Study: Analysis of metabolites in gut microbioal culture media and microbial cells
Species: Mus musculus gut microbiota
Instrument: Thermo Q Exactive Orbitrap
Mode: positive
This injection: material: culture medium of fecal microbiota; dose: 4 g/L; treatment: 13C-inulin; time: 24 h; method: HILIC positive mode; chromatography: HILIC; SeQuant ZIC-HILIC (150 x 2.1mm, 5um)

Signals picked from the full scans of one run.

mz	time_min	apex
170.0810	4.30	8.2e5
157.0971	4.30	8.2e5
196.0966	4.30	7.7e5
117.0475	4.30	7.6e5
340.1860	4.30	7.4e5
263.1020	4.30	7.4e5
245.1491	4.30	7.3e5
297.1459	4.30	7.0e5
578.2806	4.30	7.0e5
400.2077	4.30	6.7e5
205.0639	4.33	2.6e6
247.1068	4.33	2.3e6
180.1234	4.33	1.4e6
224.1390	4.33	1.3e6
178.1078	4.33	1.2e6
215.1023	4.33	1.2e6
211.1186	4.33	9.6e5
269.0408	4.33	9.3e5
162.1033	4.33	9.2e5
330.1848	4.33	8.6e5
246.0192	4.33	6.9e5
183.0334	4.35	6.1e6
247.0227	4.35	2.8e6
184.0367	4.35	1.9e6
186.0435	4.35	9.4e5
185.0404	4.35	6.9e5
151.0613	4.38	5.7e6
256.0771	4.38	3.4e6
329.1811	4.40	4.4e6
179.0561	4.40	4.3e6
253.0671	4.40	2.8e6
225.1174	4.40	1.8e6
550.2606	4.40	1.6e6
247.1210	4.40	1.2e6
181.0716	4.40	1.0e6
206.1220	4.40	9.0e5
137.0706	4.40	7.6e5
257.0695	4.40	6.4e5
292.1285	4.42	4.5e6
161.9676	4.42	2.8e6
